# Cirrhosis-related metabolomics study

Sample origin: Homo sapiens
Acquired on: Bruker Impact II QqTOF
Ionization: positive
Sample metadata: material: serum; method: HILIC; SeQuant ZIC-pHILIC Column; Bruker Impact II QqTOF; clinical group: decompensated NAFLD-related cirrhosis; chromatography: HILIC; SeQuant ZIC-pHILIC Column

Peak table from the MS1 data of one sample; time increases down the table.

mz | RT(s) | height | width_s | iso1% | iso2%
527.0494 | 649 | 1.0e3 | 13 | - | -
338.1942 | 649 | 7.5e2 | 16 | - | -
273.1084 | 649 | 6.7e2 | 31 | - | -
219.0466 | 651 | 5.9e2 | 18 | - | -
191.0661 | 652 | 1.5e3 | 8 | - | -
126.1012 | 652 | 5.0e2 | 6 | - | -
187.0712 | 652 | 1.4e3 | 8 | - | -
169.0578 | 654 | 1.5e3 | 13 | - | -
235.0939 | 654 | 5.4e2 | 6 | - | -
227.0648 | 654 | 8.7e2 | 4 | - | -
176.0668 | 656 | 1.3e3 | 7 | - | -
657.2183 | 656 | 8.2e2 | 8 | - | -
274.0907 | 656 | 6.1e2 | 14 | - | -
331.1109 | 656 | 1.6e3 | 14 | - | -
124.0870 | 657 | 6.5e2 | 41 | - | -
278.1222 | 657 | 5.6e2 | 10 | - | -
119.0890 | 659 | 4.6e2 | 6 | - | -
221.0849 | 661 | 1.3e3 | 12 | - | -
201.0609 | 661 | 5.9e2 | 17 | - | -
159.0506 | 661 | 1.2e3 | 17 | - | -
161.0656 | 661 | 5.9e2 | 9 | - | -
338.1573 | 663 | 1.1e3 | 10 | - | -
203.0759 | 663 | 9.7e2 | 12 | - | -
177.0069 | 663 | 8.3e2 | 41 | - | -
328.1406 | 663 | 6.2e2 | 7 | - | -
221.0783 | 664 | 9.4e2 | 5 | - | -
141.0399 | 664 | 7.8e2 | 69 | - | -
175.0276 | 664 | 1.3e3 | 19 | - | -
331.1106 | 664 | 7.2e2 | 22 | - | -
332.1382 | 665 | 6.3e2 | 11 | - | -
158.0135 | 665 | 4.3e2 | 9 | - | -
460.1064 | 666 | 8.3e2 | 10 | - | -
262.0375 | 667 | 1.0e3 | 6 | - | -
217.0383 | 668 | 8.0e2 | 28 | - | -
270.0633 | 668 | 7.2e2 | 9 | - | -
158.9967 | 669 | 1.1e3 | 36 | - | -
116.9865 | 669 | 9.5e2 | 29 | - | -
961.3880 | 669 | 5.0e2 | 6 | - | -
338.1553 | 670 | 1.1e3 | 30 | - | -
945.3585 | 670 | 7.2e2 | 14 | - | -
